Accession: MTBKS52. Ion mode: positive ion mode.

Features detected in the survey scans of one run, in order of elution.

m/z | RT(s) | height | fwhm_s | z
114.067 | 808 | 8.1e0 | 5 | -
128.955 | 808 | 1.4e1 | 7 | -
101.011 | 808 | 1.1e1 | 5 | -
124.962 | 809 | 1.0e1 | 6 | -
101.088 | 809 | 7.9e0 | 4 | -
491.188 | 809 | 7.9e1 | 8 | -
110.020 | 809 | 3.6e1 | 6 | -
552.581 | 809 | 8.1e0 | 4 | -
338.284 | 810 | 1.0e2 | 10 | -
435.257 | 810 | 6.5e1 | 4 | -
144.989 | 810 | 1.7e1 | 4 | -
101.507 | 810 | 1.4e1 | 7 | -
114.021 | 810 | 1.1e1 | 9 | -
184.995 | 810 | 7.4e1 | 8 | -
691.456 | 810 | 9.1e0 | 4 | -
109.971 | 810 | 6.1e0 | 3 | -
893.497 | 811 | 3.4e1 | 3 | -
479.210 | 811 | 1.2e1 | 4 | -
258.926 | 811 | 9.1e0 | 4 | -
302.891 | 811 | 7.1e0 | 3 | -
439.400 | 811 | 7.1e0 | 5 | -
263.247 | 811 | 6.3e1 | 6 | -
223.998 | 811 | 5.7e1 | 8 | -
186.983 | 812 | 3.7e1 | 5 | -
602.542 | 812 | 7.1e0 | 4 | -
271.986 | 812 | 5.1e0 | 4 | -
101.072 | 813 | 2.3e1 | 13 | -
179.002 | 813 | 1.7e1 | 4 | -
462.402 | 813 | 1.0e1 | 5 | -
142.997 | 814 | 2.8e1 | 3 | -
489.172 | 814 | 2.5e1 | 4 | -
473.159 | 814 | 1.3e1 | 6 | -
509.291 | 814 | 3.7e1 | 5 | -
103.959 | 814 | 9.1e0 | 4 | -
102.091 | 815 | 6.9e0 | 4 | -
490.193 | 815 | 1.6e1 | 5 | -
108.022 | 815 | 1.2e1 | 8 | -
634.631 | 815 | 1.1e1 | 5 | -
633.421 | 815 | 1.0e1 | 3 | -
417.253 | 816 | 1.0e2 | 4 | -
458.245 | 816 | 3.1e1 | 4 | -
100.012 | 817 | 2.3e1 | 9 | -
108.965 | 817 | 1.8e1 | 4 | -
534.304 | 817 | 1.2e1 | 3 | -
165.992 | 817 | 3.5e1 | 6 | -
124.964 | 817 | 1.4e1 | 3 | -
552.590 | 817 | 1.2e1 | 4 | -
101.012 | 817 | 7.7e0 | 6 | -
143.967 | 818 | 6.9e1 | 6 | -
110.022 | 818 | 4.4e1 | 9 | -
595.069 | 818 | 6.1e0 | 3 | -
115.969 | 818 | 3.4e1 | 8 | -
182.968 | 819 | 8.4e1 | 5 | -
142.993 | 819 | 2.3e1 | 3 | -
125.967 | 819 | 1.3e1 | 5 | -
225.014 | 819 | 1.1e1 | 4 | -
435.263 | 819 | 5.4e1 | 4 | -
138.974 | 819 | 1.6e1 | 7 | -
117.961 | 819 | 1.6e1 | 7 | -
444.340 | 819 | 1.1e1 | 3 | -
101.515 | 819 | 8.2e0 | 4 | -
223.999 | 820 | 5.5e1 | 2 | -
673.459 | 820 | 1.8e1 | 2 | -
602.559 | 820 | 9.4e0 | 3 | -
449.381 | 820 | 8.1e0 | 6 | -
130.965 | 821 | 5.1e0 | 5 | -
111.524 | 822 | 6.4e1 | 52 | -
115.966 | 822 | 3.6e1 | 7 | -
568.590 | 822 | 1.1e1 | 4 | -
223.994 | 823 | 6.2e1 | 7 | -
336.337 | 823 | 1.1e2 | 6 | -
376.323 | 823 | 4.0e1 | 6 | -
100.960 | 823 | 8.1e0 | 6 | -
112.518 | 824 | 2.7e1 | 4 | -
591.141 | 824 | 9.1e0 | 6 | -
113.019 | 825 | 3.7e1 | 28 | -
524.387 | 826 | 9.7e1 | 8 | -
141.004 | 826 | 5.3e1 | 7 | -
143.965 | 827 | 6.4e1 | 13 | -
113.023 | 827 | 3.8e1 | 4 | -
101.071 | 827 | 3.0e1 | 6 | -
154.975 | 827 | 4.8e1 | 6 | -
110.020 | 827 | 3.2e1 | 5 | -
241.894 | 828 | 2.3e1 | 4 | -
284.916 | 828 | 1.5e1 | 4 | -
594.639 | 828 | 1.0e1 | 4 | -
534.500 | 828 | 9.9e0 | 5 | -
506.254 | 828 | 3.0e1 | 4 | -
438.390 | 829 | 2.4e1 | 5 | -
436.410 | 829 | 8.9e0 | 6 | -
575.379 | 829 | 8.1e0 | 4 | -
112.521 | 829 | 3.2e1 | 6 | -
178.995 | 829 | 1.7e1 | 3 | -
115.969 | 830 | 3.2e1 | 7 | -
241.891 | 830 | 3.1e1 | 4 | -
101.074 | 830 | 2.7e1 | 3 | -
158.971 | 830 | 2.7e1 | 6 | -
113.013 | 831 | 2.7e1 | 4 | -
101.512 | 831 | 1.3e1 | 3 | -
144.992 | 831 | 1.7e1 | 3 | -
614.482 | 831 | 1.6e1 | 3 | -
341.279 | 832 | 3.2e1 | 4 | -
482.464 | 832 | 2.1e1 | 4 | -
540.447 | 832 | 1.2e1 | 3 | -
464.419 | 832 | 1.4e1 | 5 | -
101.006 | 833 | 1.2e1 | 4 | -
560.517 | 833 | 1.2e1 | 4 | -
182.970 | 833 | 7.8e1 | 7 | -
417.248 | 833 | 5.1e1 | 11 | -
291.613 | 833 | 2.6e1 | 5 | -
450.401 | 833 | 2.1e1 | 4 | -
196.003 | 833 | 1.3e1 | 5 | -
488.426 | 833 | 1.1e1 | 5 | -
100.957 | 833 | 8.6e0 | 6 | -
578.213 | 834 | 8.0e1 | 6 | -
506.476 | 834 | 1.5e1 | 4 | -
154.981 | 834 | 3.8e1 | 3 | -
114.016 | 834 | 1.0e1 | 12 | -
101.504 | 834 | 9.1e0 | 5 | -
443.340 | 835 | 2.8e1 | 5 | -
526.555 | 835 | 1.2e1 | 4 | -
302.988 | 835 | 7.1e1 | 4 | -
183.968 | 835 | 2.0e1 | 9 | -
128.961 | 835 | 1.1e1 | 2 | -
110.021 | 836 | 3.0e1 | 5 | -
271.605 | 836 | 1.0e1 | 4 | -
146.998 | 836 | 6.3e0 | 4 | -
510.247 | 836 | 1.3e1 | 5 | -
448.267 | 837 | 5.6e1 | 2 | -
291.618 | 837 | 2.7e1 | 4 | -
509.269 | 837 | 1.5e1 | 5 | -
483.281 | 838 | 1.1e2 | 3 | -
337.282 | 838 | 9.7e1 | 4 | -
536.203 | 838 | 4.2e1 | 2 | -
682.161 | 838 | 1.0e1 | 4 | -
124.951 | 838 | 6.1e0 | 5 | -
270.104 | 838 | 8.2e1 | 5 | -
113.964 | 838 | 2.5e1 | 8 | -
464.433 | 838 | 2.4e1 | 5 | -
537.206 | 839 | 6.6e1 | 10 | -
600.181 | 839 | 1.8e1 | 5 | -
520.497 | 839 | 1.3e1 | 4 | -
466.265 | 839 | 6.7e1 | 3 | -
290.618 | 840 | 6.3e1 | 18 | -
184.992 | 840 | 8.2e1 | 13 | -
965.560 | 841 | 8.7e1 | 12 | -
145.962 | 841 | 2.6e1 | 6 | -
291.607 | 841 | 2.5e1 | 4 | -
142.999 | 841 | 2.3e1 | 3 | -
618.597 | 841 | 1.9e1 | 3 | -
614.499 | 841 | 1.5e1 | 4 | -
987.550 | 841 | 4.4e1 | 7 | -
639.133 | 841 | 3.0e1 | 3 | -
223.998 | 842 | 6.2e1 | 4 | -
607.182 | 842 | 2.6e1 | 5 | -
527.428 | 842 | 1.0e1 | 5 | -
586.515 | 842 | 8.8e0 | 4 | -
313.266 | 842 | 3.7e1 | 5 | -
110.025 | 842 | 3.3e1 | 14 | -
101.073 | 842 | 2.9e1 | 12 | -
620.630 | 842 | 2.1e1 | 5 | -
540.209 | 843 | 6.8e1 | 6 | -
111.521 | 843 | 6.5e1 | 5 | -
112.520 | 843 | 3.2e1 | 4 | -
165.991 | 843 | 2.8e1 | 7 | -
599.414 | 843 | 2.6e1 | 4 | -
158.977 | 843 | 1.8e1 | 4 | -
417.247 | 843 | 5.8e1 | 3 | -
541.203 | 844 | 9.8e1 | 11 | -
182.974 | 844 | 7.9e1 | 3 | -
452.409 | 844 | 4.2e1 | 4 | -
491.305 | 844 | 2.6e1 | 4 | -
966.565 | 844 | 5.6e1 | 10 | -
478.445 | 844 | 2.4e1 | 3 | -
142.994 | 844 | 2.4e1 | 4 | -
468.425 | 844 | 1.1e1 | 5 | -
263.244 | 845 | 6.2e1 | 7 | -
243.891 | 845 | 3.1e1 | 8 | -
624.198 | 845 | 1.8e1 | 6 | -
141.981 | 845 | 5.9e1 | 3 | -
353.328 | 845 | 5.0e1 | 4 | -
484.282 | 846 | 3.6e1 | 4 | -
918.492 | 846 | 1.4e1 | 3 | -
112.521 | 846 | 3.2e1 | 13 | -
685.131 | 846 | 1.7e1 | 6 | -
520.471 | 846 | 1.3e1 | 4 | -
591.599 | 846 | 1.1e1 | 6 | -
281.090 | 847 | 1.2e1 | 4 | -
527.248 | 847 | 5.7e1 | 8 | -
336.162 | 847 | 5.3e1 | 8 | -
143.967 | 847 | 4.8e1 | 5 | -
482.443 | 847 | 2.9e1 | 6 | -
137.971 | 847 | 2.7e1 | 7 | -
600.425 | 847 | 2.5e1 | 5 | -
123.121 | 847 | 2.0e1 | 5 | -
196.000 | 847 | 1.3e1 | 7 | -
543.208 | 848 | 2.4e1 | 6 | -
608.609 | 848 | 2.2e1 | 6 | -
541.197 | 848 | 9.4e1 | 14 | -
466.272 | 848 | 6.8e1 | 15 | -
448.261 | 848 | 6.2e1 | 10 | -
488.427 | 848 | 1.5e1 | 4 | -
337.155 | 849 | 1.1e2 | 6 | -
578.570 | 849 | 2.5e1 | 7 | -
144.989 | 849 | 1.6e1 | 4 | -
638.646 | 849 | 1.5e1 | 4 | -
182.973 | 849 | 8.4e1 | 4 | -
965.572 | 849 | 7.1e1 | 16 | -
111.520 | 850 | 4.9e1 | 4 | -
711.214 | 850 | 2.2e1 | 5 | -
245.873 | 850 | 1.4e1 | 3 | -
606.594 | 850 | 1.9e1 | 6 | -
561.541 | 850 | 1.2e1 | 4 | -
550.440 | 851 | 2.5e1 | 4 | -
115.965 | 851 | 2.4e1 | 14 | -
435.257 | 851 | 2.1e1 | 4 | -
815.382 | 851 | 1.6e1 | 4 | -
178.996 | 851 | 2.1e1 | 4 | -
113.017 | 852 | 3.9e1 | 28 | -
483.279 | 852 | 1.1e2 | 4 | -
154.977 | 852 | 2.9e1 | 6 | -
114.016 | 852 | 1.6e1 | 3 | -
302.986 | 853 | 7.2e1 | 7 | -
1021.465 | 853 | 2.9e1 | 8 | -
449.263 | 853 | 1.3e1 | 4 | -
184.992 | 854 | 8.4e1 | 8 | -
549.421 | 854 | 6.7e1 | 5 | -
290.622 | 854 | 5.0e1 | 3 | -
813.385 | 854 | 2.5e1 | 4 | -
711.483 | 855 | 1.1e2 | 9 | 1
100.011 | 855 | 1.6e1 | 3 | -
223.997 | 855 | 6.2e1 | 8 | -
579.205 | 856 | 2.9e1 | 4 | -
101.070 | 856 | 2.7e1 | 7 | -
438.400 | 856 | 2.0e1 | 4 | -
813.507 | 856 | 1.3e1 | 4 | -
584.630 | 856 | 9.5e0 | 4 | -
581.401 | 857 | 3.9e1 | 6 | -
570.473 | 857 | 2.3e1 | 5 | -
138.979 | 857 | 1.9e1 | 4 | -
142.992 | 857 | 1.9e1 | 3 | -
615.407 | 857 | 7.5e1 | 6 | -
302.982 | 857 | 7.2e1 | 5 | -
356.299 | 857 | 1.2e1 | 3 | -
615.418 | 858 | 7.2e1 | 7 | -
141.985 | 858 | 6.9e1 | 4 | -
483.484 | 858 | 1.1e1 | 3 | -
508.504 | 858 | 2.4e1 | 5 | -
634.636 | 858 | 2.0e1 | 2 | -
541.202 | 859 | 8.6e1 | 8 | -
117.962 | 859 | 1.2e1 | 4 | -
672.439 | 859 | 3.1e1 | 5 | -
141.000 | 860 | 5.7e1 | 16 | -
178.998 | 860 | 2.0e1 | 5 | -
182.970 | 861 | 9.6e1 | 10 | -
101.511 | 861 | 1.5e1 | 7 | -
614.539 | 861 | 2.1e1 | 6 | -
291.605 | 861 | 1.8e1 | 5 | -
578.204 | 862 | 8.5e1 | 8 | -
966.556 | 862 | 4.3e1 | 7 | -
538.524 | 862 | 2.7e1 | 5 | -
606.608 | 862 | 2.2e1 | 4 | -
302.985 | 862 | 8.2e1 | 3 | -
448.267 | 862 | 6.3e1 | 4 | -
452.427 | 862 | 2.6e1 | 5 | -
589.563 | 862 | 7.0e0 | 4 | -
113.020 | 863 | 4.1e1 | 3 | -
183.965 | 863 | 1.9e1 | 6 | -
625.643 | 863 | 1.1e1 | 3 | -
568.592 | 863 | 2.4e1 | 3 | -
483.277 | 864 | 9.7e1 | 17 | -
184.991 | 864 | 7.9e1 | 4 | -
506.470 | 865 | 4.6e1 | 7 | -
552.560 | 865 | 4.4e1 | 4 | -
112.520 | 866 | 3.6e1 | 5 | -
636.661 | 866 | 1.9e1 | 7 | -
604.593 | 866 | 2.5e1 | 4 | -
466.274 | 867 | 7.0e1 | 3 | -
355.294 | 867 | 4.1e1 | 6 | -
137.974 | 867 | 1.9e1 | 5 | -
270.105 | 867 | 6.0e1 | 4 | -
538.535 | 867 | 2.8e1 | 6 | -
649.653 | 868 | 1.2e1 | 3 | -
527.249 | 868 | 5.3e1 | 5 | -
112.522 | 868 | 4.1e1 | 15 | -
966.529 | 868 | 3.0e1 | 4 | -
606.611 | 868 | 2.9e1 | 4 | -
101.009 | 868 | 1.3e1 | 6 | -
290.620 | 869 | 5.8e1 | 3 | -
493.482 | 869 | 1.5e1 | 5 | -
302.985 | 869 | 8.5e1 | 5 | -
184.995 | 869 | 8.0e1 | 3 | -
578.199 | 870 | 6.3e1 | 7 | -
101.071 | 870 | 3.5e1 | 4 | -
110.020 | 870 | 2.5e1 | 7 | -
142.994 | 870 | 2.4e1 | 5 | -
113.970 | 870 | 1.1e1 | 3 | -
607.586 | 870 | 1.1e1 | 5 | -
542.194 | 870 | 3.0e1 | 5 | -
488.422 | 870 | 1.1e1 | 6 | -
541.200 | 871 | 8.1e1 | 6 | -
223.999 | 871 | 7.2e1 | 3 | -
608.635 | 871 | 3.2e1 | 4 | -
639.139 | 871 | 2.3e1 | 6 | -
139.996 | 871 | 9.4e1 | 6 | -
290.625 | 872 | 3.8e1 | 3 | -
482.481 | 872 | 3.5e1 | 5 | -
101.504 | 872 | 1.3e1 | 3 | -
700.692 | 872 | 1.1e1 | 5 | -
143.965 | 872 | 6.5e1 | 3 | -
243.887 | 872 | 4.1e1 | 9 | -
606.601 | 872 | 3.3e1 | 5 | -
456.469 | 872 | 1.8e1 | 6 | -
495.494 | 872 | 1.2e1 | 4 | -
595.661 | 872 | 1.2e1 | 4 | -
636.645 | 873 | 2.9e1 | 8 | -
563.529 | 873 | 1.5e1 | 6 | -
142.993 | 873 | 2.9e1 | 4 | -
224.988 | 873 | 2.0e1 | 6 | -
448.258 | 874 | 3.9e1 | 5 | -
466.438 | 874 | 2.9e1 | 2 | -
141.982 | 875 | 5.9e1 | 6 | -
313.918 | 875 | 1.7e1 | 4 | -
578.584 | 875 | 4.1e1 | 5 | -
186.981 | 875 | 4.0e1 | 4 | -
468.461 | 875 | 3.3e1 | 3 | -
523.506 | 875 | 1.4e1 | 5 | -
183.982 | 876 | 1.2e1 | 5 | -
541.207 | 876 | 4.8e1 | 3 | -
506.472 | 876 | 3.8e1 | 4 | -
140.999 | 877 | 6.4e1 | 7 | -
302.980 | 877 | 3.4e1 | 4 | -
145.963 | 877 | 3.1e1 | 7 | -
257.276 | 877 | 6.0e1 | 5 | -
507.484 | 877 | 2.9e1 | 4 | -
490.459 | 877 | 2.5e1 | 4 | -
271.104 | 877 | 2.1e1 | 5 | -
223.999 | 878 | 6.5e1 | 4 | -
522.512 | 878 | 5.0e1 | 6 | -
538.533 | 878 | 4.5e1 | 7 | -
566.567 | 878 | 4.0e1 | 6 | -
435.283 | 878 | 1.2e1 | 4 | -
138.977 | 878 | 1.2e1 | 4 | -
496.493 | 879 | 4.8e1 | 7 | -
532.496 | 879 | 4.5e1 | 9 | -
686.673 | 879 | 1.8e1 | 6 | -
655.336 | 879 | 8.2e1 | 5 | -
550.529 | 879 | 3.6e1 | 4 | -
481.461 | 880 | 1.9e1 | 3 | -
141.991 | 880 | 5.8e1 | 10 | -
186.988 | 880 | 5.3e1 | 6 | -
552.560 | 880 | 4.6e1 | 3 | -
604.584 | 880 | 3.4e1 | 11 | -
660.651 | 880 | 3.0e1 | 6 | -
521.494 | 880 | 2.0e1 | 4 | -
563.531 | 880 | 2.0e1 | 5 | -
113.967 | 880 | 1.6e1 | 5 | -
544.490 | 881 | 2.8e1 | 7 | -
558.489 | 881 | 2.2e1 | 4 | -
540.434 | 881 | 2.1e1 | 4 | -
141.001 | 881 | 5.8e1 | 3 | -
494.486 | 881 | 5.4e1 | 6 | -
506.480 | 881 | 4.8e1 | 5 | -
529.412 | 882 | 7.6e1 | 3 | -
142.990 | 882 | 2.3e1 | 6 | -
643.562 | 882 | 9.1e0 | 4 | -
529.403 | 883 | 6.4e1 | 9 | -
606.601 | 883 | 4.6e1 | 4 | -
634.628 | 883 | 3.4e1 | 3 | -
572.530 | 883 | 2.9e1 | 4 | -
578.574 | 883 | 4.7e1 | 6 | -
584.501 | 883 | 3.7e1 | 3 | -
545.383 | 883 | 3.2e1 | 3 | -
286.922 | 883 | 1.6e1 | 4 | -
506.488 | 884 | 5.7e1 | 3 | -
564.556 | 884 | 4.5e1 | 4 | -
538.524 | 884 | 4.1e1 | 5 | -
504.464 | 884 | 3.5e1 | 5 | -
490.446 | 884 | 2.6e1 | 4 | -
663.679 | 884 | 1.4e1 | 6 | -
117.963 | 884 | 1.2e1 | 6 | -
530.444 | 884 | 4.1e1 | 8 | -
618.597 | 885 | 4.1e1 | 3 | -
101.072 | 885 | 3.9e1 | 16 | -
245.883 | 885 | 2.5e1 | 9 | -
690.697 | 885 | 1.2e1 | 3 | -
141.985 | 885 | 6.9e1 | 6 | -
243.893 | 885 | 5.2e1 | 6 | -
384.202 | 885 | 1.0e1 | 4 | -
505.261 | 886 | 8.9e1 | 3 | -
620.613 | 886 | 4.5e1 | 5 | -
528.545 | 886 | 2.5e1 | 5 | -
138.977 | 886 | 1.9e1 | 4 | -
101.010 | 886 | 1.3e1 | 5 | -
552.554 | 887 | 5.1e1 | 3 | -
526.544 | 887 | 3.7e1 | 6 | -
223.998 | 887 | 8.7e1 | 7 | -
726.495 | 887 | 5.7e1 | 3 | -
590.573 | 887 | 5.1e1 | 7 | -
586.536 | 887 | 3.8e1 | 3 | -
